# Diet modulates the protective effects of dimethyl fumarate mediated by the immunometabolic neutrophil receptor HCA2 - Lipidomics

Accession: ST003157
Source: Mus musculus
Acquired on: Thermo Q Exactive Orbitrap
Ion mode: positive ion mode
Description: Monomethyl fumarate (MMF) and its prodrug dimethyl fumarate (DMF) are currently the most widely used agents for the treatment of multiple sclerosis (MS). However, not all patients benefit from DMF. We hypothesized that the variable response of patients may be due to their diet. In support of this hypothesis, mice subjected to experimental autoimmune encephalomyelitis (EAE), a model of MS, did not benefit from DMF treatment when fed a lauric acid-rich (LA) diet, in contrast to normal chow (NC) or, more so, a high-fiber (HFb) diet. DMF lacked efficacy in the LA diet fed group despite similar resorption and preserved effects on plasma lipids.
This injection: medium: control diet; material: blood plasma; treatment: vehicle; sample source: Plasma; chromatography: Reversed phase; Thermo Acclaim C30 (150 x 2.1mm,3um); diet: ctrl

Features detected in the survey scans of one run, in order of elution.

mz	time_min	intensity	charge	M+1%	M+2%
1750.1172	9.85	2.9e6	-	-	-
814.5716	9.85	2.5e6	-	-	-
1659.1433	9.85	2.4e6	1	100	47
1683.1360	9.85	1.7e6	-	-	-
840.5877	9.85	1.3e6	1	66	-
1198.3578	9.85	1.1e6	1	73	-
1682.1298	9.85	9.9e5	-	-	-
780.5519	9.90	1.1e7	1	50	-
863.5639	9.90	8.7e6	1	51	-
885.5463	9.90	7.5e6	1	74	-
874.5549	9.90	4.2e6	1	47	12
829.6178	9.90	3.0e6	1	55	-
844.5834	9.90	2.8e6	-	-	-
907.5285	9.90	2.3e6	1	50	-
1669.1221	9.90	1.9e6	-	-	-
812.5465	9.90	1.9e6	1	56	-
828.5486	9.90	1.2e6	1	45	-
1691.1019	9.90	1.1e6	1	98	-
1704.1116	9.90	8.7e5	1	120	-
1622.1228	9.90	7.3e5	-	-	-
1447.0311	9.96	3.1e6	1	90	42
1481.0132	9.96	3.0e6	1	93	-
1460.0285	9.96	1.8e6	-	-	-
1473.0434	9.96	1.5e6	-	-	-
721.5066	10.01	9.7e6	-	-	-
722.5031	10.01	8.8e6	-	-	-
570.5471	10.01	7.8e6	1	37	-
1469.0130	10.01	5.9e6	1	99	50
701.4089	10.01	4.8e6	1	53	-
651.5354	10.01	4.6e6	1	45	-
439.2027	10.01	4.1e6	-	-	-
726.4620	10.01	4.0e6	1	44	-
844.6213	10.01	3.5e6	1	51	-
1438.0399	10.01	2.8e6	-	-	-
1495.0259	10.01	2.0e6	1	120	-
1442.9981	10.01	1.9e6	-	-	-
667.4456	10.01	1.7e6	-	-	-
625.5183	10.01	7.1e5	-	-	-
718.5749	10.06	8.0e6	1	38	10
750.5438	10.06	8.0e6	1	49	13
682.5385	10.06	3.0e6	1	48	-
766.5382	10.06	3.0e6	1	47	34
687.4952	10.06	2.6e6	1	49	-
867.5840	10.06	2.6e6	1	59	-
609.5235	10.06	2.2e6	-	-	-
1351.9522	10.06	1.9e6	-	-	-
848.5360	10.06	1.2e6	1	82	-
886.6308	10.06	9.9e5	1	54	-
872.5407	10.06	9.7e5	-	-	-
767.6285	10.06	9.0e5	-	-	-
256.2989	10.06	3.7e5	-	-	-
1457.0124	10.11	5.6e6	1	99	53
764.5580	10.11	3.9e6	1	55	-
1435.0324	10.11	1.8e6	1	98	-
776.5586	10.11	7.8e5	-	-	-
862.5545	10.16	8.0e6	-	-	-
1540.1707	10.16	5.0e6	1	106	-
1536.1781	10.16	1.8e6	-	-	-
1576.1586	10.16	1.4e6	-	-	-
1574.1525	10.16	1.4e6	-	-	-
879.5415	10.16	8.9e5	-	-	-
1184.8629	10.16	6.7e5	-	-	-
1190.3742	10.16	5.1e5	-	-	-
942.5402	10.16	4.8e5	-	-	-
820.5821	10.22	5.7e6	1	49	-
1545.1674	10.22	4.9e6	-	-	-
1567.1846	10.22	3.8e6	-	-	-
1557.1685	10.22	3.7e6	1	59	-
1582.1820	10.22	3.4e6	1	90	58
772.5277	10.22	2.1e6	1	49	-
1552.1652	10.22	2.0e6	1	100	-
901.5717	10.22	9.6e5	-	-	-
1534.1232	10.22	5.7e5	-	-	-
831.6299	10.22	5.7e5	-	-	-
731.5005	10.22	4.6e5	-	-	-
833.6484	10.27	1.2e6	-	-	-
1602.1805	10.33	6.8e6	1	80	-
872.5554	10.33	4.9e6	-	-	-
1632.1987	10.33	4.2e6	-	-	-
1649.1584	10.33	2.3e6	1	109	-
1577.1614	10.33	1.1e6	-	-	-
924.5696	10.39	8.9e6	1	54	-
1644.1927	10.39	8.8e6	1	95	54
1578.1810	10.39	7.6e6	1	93	-
906.6045	10.39	6.7e6	-	-	-
1565.2008	10.39	5.8e6	1	96	-
1640.1609	10.39	4.8e6	1	162	79
1666.1730	10.39	4.4e6	1	92	-
1654.1697	10.39	2.7e6	-	-	-
845.5902	10.39	2.5e6	-	-	-
1588.2034	10.39	2.2e6	-	-	-
1589.1726	10.39	2.1e6	-	-	-
1624.1533	10.39	1.4e6	1	126	-
1615.1525	10.39	1.3e6	-	-	-
1661.1532	10.46	3.0e6	-	-	-
735.5028	10.46	2.0e6	-	-	-
1590.6513	10.46	1.5e6	-	-	-
714.5777	10.46	9.7e5	-	-	-
771.6070	10.52	1.1e7	-	-	-
1516.1264	10.52	1.1e7	1	96	73
828.6096	10.52	6.6e6	1	38	-
1504.1648	10.52	5.4e6	1	95	-
1199.8645	10.52	5.1e6	-	-	-
1579.6514	10.52	4.4e6	1	74	-
1567.1436	10.52	4.2e6	-	-	-
843.5827	10.52	4.1e6	-	-	-
1585.1318	10.52	3.8e6	-	-	-
1491.1880	10.52	2.8e6	-	-	-
1528.1613	10.52	2.5e6	-	-	-
2339.7282	10.58	7.2e6	1	83	39
1586.1345	10.58	6.9e6	-	-	-
2340.2291	10.58	6.8e6	-	-	-
1428.8537	10.58	3.3e6	-	-	-
1581.1639	10.58	3.2e6	-	-	-
1529.6371	10.58	3.1e6	-	-	-
2352.2269	10.58	1.2e6	-	-	-
2280.7401	10.62	1.1e7	-	-	-
1911.4409	10.62	1.0e7	-	-	-
1911.9426	10.62	1.0e7	-	-	-
2304.7297	10.62	9.5e6	-	-	-
1921.9300	10.62	8.3e6	2	221	-
1900.4497	10.62	6.1e6	1	70	-
1558.1802	10.62	4.9e6	-	-	-
1151.3616	10.62	4.6e6	2	175	-
798.5432	10.62	3.8e6	-	-	-
2328.2313	10.62	3.8e6	2	179	-
658.5397	10.62	3.4e6	-	-	-
771.5732	10.62	2.9e6	-	-	-
1958.9375	10.62	2.6e6	2	165	-
2326.7253	10.62	2.6e6	1	151	-
726.5420	10.62	2.4e6	-	-	-
2369.7071	10.62	1.6e6	-	-	-
2348.7198	10.62	1.5e6	1	81	-
1994.4398	10.62	1.3e6	-	-	-
850.5523	10.69	5.7e6	-	-	-
1576.6381	10.69	4.1e6	-	-	-
854.6271	10.69	4.0e6	-	-	-
1577.1397	10.69	3.9e6	-	-	-
1547.6207	10.69	3.8e6	1	44	-
824.6151	10.69	2.7e6	-	-	-
1955.9235	10.69	2.2e6	-	-	-
2314.7299	10.69	2.1e6	2	166	-
2371.7177	10.69	1.8e6	-	-	-
2330.7468	10.69	1.7e6	-	-	-
1556.6574	10.75	5.2e6	-	-	-
1567.6531	10.75	4.4e6	-	-	-
1961.4453	10.75	3.3e6	-	-	-
2353.7432	10.75	3.0e6	-	-	-
1949.9531	10.75	2.5e6	-	-	-
1562.1435	10.75	1.8e6	-	-	-
2351.7368	10.75	1.6e6	-	-	-
783.6369	10.80	9.6e6	1	59	-
1997.4548	10.80	6.2e6	-	-	-
1997.9577	10.80	5.7e6	-	-	-
2378.7474	10.80	4.8e6	-	-	-
1581.6682	10.80	4.0e6	-	-	-
1582.1761	10.80	3.8e6	1	41	-
1201.3805	10.80	3.6e6	-	-	-
1480.8868	10.80	3.5e6	1	88	-
706.5748	10.80	2.0e6	-	-	-
820.5837	10.80	1.6e6	-	-	-
757.6233	10.86	1.1e7	1	48	-
1602.1429	10.86	8.3e6	1	84	-
2024.9785	10.86	7.9e6	1	162	53
2012.4744	10.86	7.8e6	-	-	-
603.5347	10.86	6.6e6	1	46	-
2415.7690	10.86	6.2e6	-	-	-
1606.1721	10.86	5.7e6	-	-	-
2417.7757	10.86	4.8e6	-	-	-
2013.9888	10.86	4.3e6	-	-	-
2021.9565	10.86	3.8e6	2	168	-
2432.7829	10.86	3.8e6	-	-	-
2426.7497	10.86	3.1e6	2	195	-
1612.1442	10.86	2.7e6	1	95	-
2439.7724	10.86	2.5e6	2	200	-
2407.2725	10.86	2.3e6	-	-	-
2056.4572	10.86	2.1e6	1	78	-
2054.4544	10.86	1.5e6	-	-	-
1631.1809	10.92	9.8e6	2	135	-
810.7032	10.92	9.4e6	-	-	-
2025.4832	10.92	9.2e6	2	140	-
2451.7660	10.92	8.0e6	2	152	-
1226.3858	10.92	6.2e6	2	141	-
2046.9743	10.92	5.7e6	2	245	-
2035.4698	10.92	5.0e6	2	162	-
2455.7780	10.92	4.8e6	-	-	-
815.6137	10.92	3.9e6	-	-	-
1630.1730	10.92	2.4e6	-	-	-
2445.7680	10.92	1.9e6	-	-	-
2444.2793	10.92	1.8e6	-	-	-
1647.6565	10.92	1.7e6	-	-	-
2436.7530	10.92	1.6e6	-	-	-
1237.3791	10.98	1.1e7	2	149	-
2081.9690	10.98	5.4e6	-	-	-
1677.1735	10.98	3.9e6	-	-	-
848.5533	10.98	3.0e6	1	58	-
2060.4742	10.98	2.8e6	1	123	-
821.5890	10.98	2.3e6	2	127	-
851.5869	10.98	2.1e6	-	-	-
2464.7566	10.98	1.9e6	-	-	-
